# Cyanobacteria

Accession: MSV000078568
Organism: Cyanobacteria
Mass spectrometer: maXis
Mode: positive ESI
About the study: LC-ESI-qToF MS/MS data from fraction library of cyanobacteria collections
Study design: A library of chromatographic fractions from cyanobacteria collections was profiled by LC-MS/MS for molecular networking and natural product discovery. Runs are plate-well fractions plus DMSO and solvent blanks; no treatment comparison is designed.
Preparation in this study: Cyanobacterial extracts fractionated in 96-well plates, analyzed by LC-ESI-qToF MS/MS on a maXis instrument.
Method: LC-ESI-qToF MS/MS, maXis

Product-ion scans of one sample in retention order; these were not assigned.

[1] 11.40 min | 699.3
226.9;999 / 699.0;537 / 430.9;501 / 362.9;288 / 566.9;277
498.9;211 / 159.0;210 / 699.5;202 / 696.7;103 / 634.9;101
311.3;89 / 388.9;86 / 697.6;83 / 206.3;82

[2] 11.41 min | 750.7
709.4;999 / 711.4;602 / 226.9;453 / 710.4;389 / 494.6;167
294.9;137 / 712.4;135 / 159.0;131 / 713.5;112 / 750.5;110
713.4;104 / 370.9;100 / 55.6;94 / 695.4;92

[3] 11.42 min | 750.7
709.4;999 / 710.4;536 / 711.4;466 / 712.4;208 / 227.0;194
362.9;181 / 159.0;175 / 145.1;128 / 747.8;117 / 144.1;115
174.0;111 / 252.9;107 / 91.1;103 / 495.6;103

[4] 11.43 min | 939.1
226.9;999 / 362.9;373 / 430.9;272 / 498.9;272 / 770.8;199
159.0;158 / 634.9;156 / 566.9;152 / 494.6;136 / 228.0;132
294.9;122 / 364.0;107 / 320.9;105 / 509.1;97

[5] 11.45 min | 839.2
226.9;999 / 566.9;479 / 430.9;294 / 702.9;247 / 159.0;224
362.9;176 / 770.8;167 / 703.9;124 / 227.9;114 / 498.9;111
837.5;109 / 770.9;103 / 635.9;100 / 835.6;100

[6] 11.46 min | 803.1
226.9;999 / 430.9;690 / 362.9;336 / 498.9;291 / 159.0;146
634.9;144 / 745.9;125 / 91.0;113 / 699.0;105 / 161.1;103
566.9;103 / 587.5;101 / 91.5;97 / 500.9;97

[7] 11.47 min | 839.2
226.9;999 / 430.9;373 / 702.9;352 / 159.0;266 / 566.9;220
634.9;163 / 362.9;157 / 837.6;141 / 770.9;91 / 703.9;78
228.0;64 / 771.8;64 / 498.9;63 / 499.9;61

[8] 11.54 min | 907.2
226.9;999 / 362.9;295 / 159.0;280 / 430.9;219 / 770.8;208
702.9;203 / 498.9;179 / 634.9;163 / 566.9;154 / 228.0;126
294.9;96 / 838.9;96 / 315.2;94 / 635.0;93

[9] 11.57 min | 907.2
226.9;999 / 294.9;191 / 362.9;176 / 702.9;129 / 634.9;115
770.9;115 / 498.9;105 / 430.9;98 / 228.0;95 / 431.9;88
201.0;84 / 703.9;73 / 100.6;61 / 771.9;61

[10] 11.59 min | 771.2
227.0;999 / 430.9;928 / 498.9;867 / 566.9;642 / 362.9;548
634.9;304 / 702.9;302 / 159.0;264 / 771.5;133 / 431.9;124
229.0;118 / 499.9;112 / 567.0;110 / 294.9;103

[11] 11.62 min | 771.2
227.0;999 / 430.9;951 / 498.9;662 / 362.9;417 / 566.9;412
634.9;376 / 702.9;187 / 159.0;165 / 771.5;158 / 769.6;130
228.0;94 / 770.8;91 / 567.9;90 / 431.9;78

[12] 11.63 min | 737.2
226.9;999 / 430.9;657 / 362.9;225 / 159.0;214 / 609.4;131
735.5;129 / 737.5;129 / 220.1;123 / 566.9;123 / 498.9;117
288.1;103 / 453.2;99 / 242.9;97 / 672.6;95

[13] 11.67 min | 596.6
596.4;999 / 226.9;638 / 430.9;256 / 362.9;235 / 343.2;205
294.9;168 / 342.2;166 / 159.0;146 / 558.6;136 / 596.6;117
594.6;89 / 566.9;80 / 363.9;73 / 420.9;73

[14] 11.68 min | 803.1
226.9;999 / 159.0;342 / 362.9;263 / 430.9;259 / 498.9;203
216.9;156 / 566.9;144 / 702.9;129 / 66.2;108 / 321.2;82
117.0;81 / 433.4;81 / 499.4;81 / 801.6;79

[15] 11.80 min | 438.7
438.5;999 / 371.2;188 / 212.2;80 / 229.1;70 / 367.6;62
372.2;58 / 159.0;57 / 231.9;57 / 399.2;57 / 436.2;57
242.3;56 / 289.3;56 / 295.3;53 / 395.4;52

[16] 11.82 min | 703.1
226.9;999 / 430.9;843 / 362.9;390 / 498.9;323 / 159.0;247
701.4;204 / 567.9;185 / 634.9;173 / 566.9;172 / 431.9;165
432.9;141 / 228.0;113 / 700.5;96 / 703.5;94

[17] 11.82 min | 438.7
438.5;999 / 226.9;68 / 438.3;57 / 371.2;52 / 159.6;49
410.1;45 / 436.2;45 / 346.8;44 / 121.0;43 / 305.2;43
302.2;42 / 429.3;41 / 215.3;39 / 228.0;39

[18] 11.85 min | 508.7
508.5;999 / 371.2;207 / 439.1;102 / 256.3;96 / 226.9;89
257.3;87 / 184.9;84 / 336.8;83 / 505.8;81 / 242.9;78
190.0;74 / 506.5;74 / 467.0;73 / 242.3;71

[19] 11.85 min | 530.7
530.5;999 / 226.9;834 / 159.0;182 / 160.0;98 / 486.4;88
215.1;86 / 433.2;81 / 451.2;81 / 528.6;81 / 362.9;79
229.0;77 / 373.1;75 / 522.7;75 / 529.2;75

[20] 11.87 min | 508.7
508.5;999 / 256.3;205 / 439.1;119 / 505.5;117 / 506.5;94
159.0;81 / 371.2;81 / 227.0;79 / 474.3;79 / 164.6;76
251.1;76 / 467.8;76 / 398.9;73 / 373.2;71

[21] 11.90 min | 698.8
227.0;999 / 430.9;552 / 698.5;508 / 159.0;381 / 566.9;295
362.9;265 / 699.0;230 / 498.9;114 / 218.9;94 / 624.9;88
294.9;82 / 423.9;80 / 559.9;72 / 69.1;65

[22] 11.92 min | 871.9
871.6;999 / 593.3;931 / 533.3;407 / 594.3;367 / 592.3;316
430.9;282 / 226.9;250 / 534.3;207 / 566.9;132 / 595.3;132
362.9;123 / 871.7;123 / 498.9;86 / 159.0;78

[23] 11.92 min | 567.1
227.0;999 / 362.9;589 / 430.9;489 / 159.0;373 / 294.9;222
530.5;85 / 364.9;76 / 432.9;75 / 296.9;71 / 214.2;70
91.0;69 / 329.2;67 / 431.9;64 / 164.5;60

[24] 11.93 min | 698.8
226.9;999 / 430.9;784 / 566.9;775 / 698.5;519 / 699.0;439
362.9;279 / 498.9;227 / 159.0;185 / 698.6;176 / 634.9;125
431.9;115 / 695.5;101 / 277.2;93 / 662.9;93

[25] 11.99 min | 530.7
530.5;999 / 227.0;269 / 530.4;67 / 84.6;58 / 430.9;58
159.0;47 / 391.4;45 / 527.6;43 / 280.3;43 / 405.0;39
259.0;38 / 449.6;38 / 153.5;37 / 528.5;37

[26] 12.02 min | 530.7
530.5;999 / 226.9;206 / 430.9;34 / 528.5;32 / 496.3;23
530.4;22 / 228.0;20 / 115.9;18 / 277.1;16 / 498.9;16
528.5;16 / 530.4;16 / 527.4;15 / 326.9;15

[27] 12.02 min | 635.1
226.9;999 / 362.9;761 / 430.9;593 / 159.0;519 / 633.4;205
498.9;169 / 363.9;166 / 632.4;141 / 635.4;94 / 294.9;93
243.2;88 / 294.3;81 / 245.0;76 / 316.9;76

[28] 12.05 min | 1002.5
494.6;999 / 495.6;667 / 226.9;238 / 430.9;169 / 362.9;140
159.0;137 / 566.9;137 / 480.6;132 / 496.6;116 / 634.9;105
703.9;105 / 164.7;98 / 395.0;84 / 228.0;82

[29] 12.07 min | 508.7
508.5;999 / 256.3;60 / 284.3;31 / 371.2;27 / 226.9;20
439.1;19 / 506.5;14 / 240.3;12 / 285.3;11 / 505.0;11
491.1;10 / 443.9;9 / 130.1;9 / 372.2;8

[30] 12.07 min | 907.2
227.0;999 / 770.8;463 / 498.9;452 / 634.9;366 / 430.9;335
362.9;329 / 702.9;269 / 159.0;267 / 566.9;130 / 838.8;123
906.8;101 / 567.9;97 / 675.5;92 / 266.0;88

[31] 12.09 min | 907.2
226.9;999 / 159.0;333 / 362.9;299 / 430.9;218 / 566.9;192
634.9;174 / 702.9;171 / 228.0;121 / 294.9;108 / 770.9;92
838.8;86 / 498.9;84 / 499.9;80 / 771.8;78

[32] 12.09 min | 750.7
709.4;999 / 711.4;530 / 710.4;425 / 712.4;232 / 226.9;222
747.8;101 / 693.3;92 / 362.9;91 / 339.8;67 / 695.3;67
750.5;64 / 390.9;63 / 270.3;62 / 750.4;59

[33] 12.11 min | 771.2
227.0;999 / 498.9;773 / 430.9;498 / 566.9;398 / 362.9;364
634.9;331 / 702.9;165 / 159.0;162 / 263.1;110 / 567.9;83
771.5;75 / 770.9;72 / 523.5;71 / 363.9;68

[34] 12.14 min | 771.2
498.9;999 / 226.9;994 / 430.9;828 / 362.9;580 / 634.9;412
566.9;357 / 159.0;311 / 251.2;156 / 702.9;136 / 567.9;134
499.9;132 / 523.5;128 / 771.5;119 / 228.0;102

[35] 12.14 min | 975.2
226.9;999 / 430.9;372 / 362.9;328 / 702.9;230 / 770.8;199
498.9;135 / 566.9;119 / 703.9;116 / 466.5;112 / 294.9;96
467.5;94 / 494.6;93 / 838.8;90 / 129.9;88

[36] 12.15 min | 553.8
508.5;999 / 509.5;327 / 553.9;184 / 551.6;166 / 508.6;132
551.3;129 / 226.9;85 / 193.1;76 / 53.5;73 / 298.9;72
420.9;70 / 268.3;69 / 431.9;69 / 352.8;67

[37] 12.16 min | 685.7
685.4;999 / 227.0;30 / 683.4;15 / 201.0;14 / 430.9;13
159.0;11 / 242.9;11 / 682.6;9 / 362.9;9 / 485.9;9
228.0;9 / 670.2;8 / 685.7;8 / 304.8;8

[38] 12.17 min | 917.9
917.6;999 / 579.3;546 / 639.3;480 / 607.3;323 / 580.3;294
640.3;257 / 227.0;243 / 521.3;216 / 565.2;207 / 552.3;194
885.5;157 / 608.3;155 / 606.2;141 / 553.3;137

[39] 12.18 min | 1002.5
494.6;999 / 227.0;568 / 430.9;246 / 495.6;221 / 362.9;151
702.9;124 / 826.7;93 / 496.6;90 / 634.9;90 / 494.4;87
635.9;81 / 159.0;77 / 207.9;77 / 498.9;74

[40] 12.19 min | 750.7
709.4;999 / 711.4;568 / 710.4;476 / 712.4;198 / 713.4;51
693.4;47 / 686.4;36 / 685.4;35 / 695.3;26 / 653.3;21

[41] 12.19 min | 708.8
495.3;999 / 708.5;937 / 663.5;627 / 551.3;478 / 552.3;336
664.5;279 / 496.3;252 / 439.2;247 / 607.4;196 / 227.0;103
665.5;94 / 705.4;92 / 706.4;83 / 497.3;72

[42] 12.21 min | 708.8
708.5;999 / 663.5;649 / 495.3;327 / 664.5;295 / 551.3;228
496.3;109 / 607.4;102 / 439.2;94 / 665.5;80 / 552.3;78
706.4;54 / 608.4;51 / 705.4;41 / 497.3;34

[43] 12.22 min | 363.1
227.0;999 / 159.0;497 / 363.2;176 / 363.2;118 / 229.0;114
332.8;87 / 362.7;84 / 327.2;80 / 361.1;80 / 294.9;73
275.1;70 / 91.0;67 / 259.0;67 / 319.2;67

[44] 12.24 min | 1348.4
685.4;999 / 686.4;760 / 226.9;219 / 687.4;213 / 430.9;94
685.5;90 / 1346.7;84 / 294.9;77 / 709.1;72 / 1017.8;72
537.9;70 / 328.1;67 / 362.9;62 / 548.2;61

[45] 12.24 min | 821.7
685.4;999 / 686.4;364 / 227.0;231 / 161.1;182 / 687.4;121
549.5;110 / 430.9;109 / 821.6;97 / 160.1;85 / 686.6;80
162.1;74 / 394.1;70 / 395.2;69 / 488.9;69

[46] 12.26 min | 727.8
685.4;999 / 686.4;465 / 687.4;106

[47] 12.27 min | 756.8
712.4;999 / 713.4;418 / 711.4;242 / 686.4;210 / 685.4;185
753.4;171 / 757.0;126 / 754.4;123 / 756.5;115 / 687.4;75
714.4;72 / 430.9;60 / 94.1;35 / 624.8;35

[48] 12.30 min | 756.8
712.4;999 / 713.4;468 / 756.5;233 / 711.4;229 / 226.9;162
685.4;157 / 686.4;155 / 754.4;123 / 714.4;86 / 757.0;82
687.4;63 / 753.4;60 / 362.9;55 / 729.0;31

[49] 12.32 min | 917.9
917.6;999 / 579.3;442 / 607.3;327 / 885.6;320 / 503.2;284
565.2;200 / 553.3;196 / 580.3;167 / 639.3;165 / 227.0;163
640.3;153 / 858.6;153 / 606.2;144 / 886.6;133

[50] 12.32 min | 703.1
226.9;999 / 430.9;829 / 159.0;464 / 345.2;459 / 495.3;328
362.9;320 / 289.1;300 / 701.4;263 / 498.9;232 / 401.2;187
294.9;186 / 361.1;159 / 404.1;158 / 160.0;155

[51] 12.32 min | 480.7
480.5;999 / 480.5;450 / 298.9;117 / 294.3;98 / 473.5;98
257.3;78 / 95.1;76 / 345.1;76 / 420.2;74 / 238.2;72
159.0;68 / 441.3;68 / 207.1;66

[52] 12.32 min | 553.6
508.5;999 / 553.4;874 / 509.5;302 / 551.6;219 / 510.5;192
553.6;171 / 550.6;170 / 227.0;155 / 216.9;153 / 352.9;140
282.3;127 / 362.9;118 / 501.4;109 / 553.5;103

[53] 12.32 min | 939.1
226.9;999 / 430.9;302 / 702.9;290 / 629.2;231 / 277.2;215
294.9;201 / 498.9;178 / 362.9;168 / 838.8;150 / 566.9;148
770.8;146 / 514.2;138 / 264.9;122 / 159.0;120

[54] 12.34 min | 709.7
495.3;999 / 663.5;438 / 664.5;438 / 551.3;375 / 709.5;309
552.3;280 / 607.4;232 / 665.5;173 / 439.2;170 / 496.3;167
709.4;152 / 346.2;100 / 226.9;87 / 371.2;87

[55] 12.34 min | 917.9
917.6;999 / 579.3;483 / 639.3;377 / 565.2;330 / 885.6;321
226.9;280 / 521.3;257 / 552.3;255 / 607.3;244 / 580.3;197
504.3;180 / 430.9;152 / 606.2;145 / 608.3;145

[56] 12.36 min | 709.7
663.5;999 / 709.5;708 / 664.5;611 / 551.3;507 / 495.3;394
496.3;394 / 706.4;307 / 226.9;299 / 552.3;299 / 439.2;282
665.5;280 / 709.4;264 / 607.4;231 / 707.4;214

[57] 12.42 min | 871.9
593.3;999 / 871.6;898 / 533.3;505 / 227.0;501 / 592.3;332
594.3;302 / 362.9;278 / 498.9;278 / 430.9;267 / 534.3;199
566.9;192 / 830.3;175 / 770.9;145 / 832.3;141

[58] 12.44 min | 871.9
593.3;999 / 226.9;893 / 871.6;826 / 594.3;411 / 592.3;364
430.9;358 / 634.9;336 / 533.3;332 / 362.9;299 / 566.9;252
159.0;248 / 534.3;189 / 867.6;177 / 868.6;171

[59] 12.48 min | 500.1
226.9;999 / 159.0;218 / 362.9;128 / 497.6;118 / 229.0;88
496.6;68 / 430.9;60 / 497.3;44 / 217.2;43 / 388.9;42
164.6;41 / 496.6;39 / 128.5;36 / 228.0;36

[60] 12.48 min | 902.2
362.9;999 / 226.9;498 / 430.9;480 / 770.8;330 / 498.9;160
294.9;129 / 159.0;109 / 634.9;106 / 838.8;101 / 839.8;98
51.8;93 / 234.9;77 / 872.8;77 / 123.6;75

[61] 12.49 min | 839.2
227.0;999 / 566.9;313 / 702.9;258 / 634.9;208 / 430.9;204
362.9;202 / 159.0;166 / 498.9;135 / 294.9;128 / 567.9;90
770.8;89 / 568.9;84 / 431.9;57 / 567.0;51

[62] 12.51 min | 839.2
227.0;999 / 566.9;605 / 702.9;442 / 430.9;357 / 634.9;291
362.9;226 / 498.9;158 / 770.9;145 / 159.0;143 / 567.9;85
568.9;82 / 838.8;72 / 294.9;60 / 704.9;51

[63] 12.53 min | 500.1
227.0;999 / 159.0;127 / 362.9;110 / 294.9;75 / 363.9;56
229.0;50 / 496.6;40 / 430.9;38 / 228.0;37 / 497.6;35
270.4;33 / 80.8;32 / 496.8;27 / 388.9;24
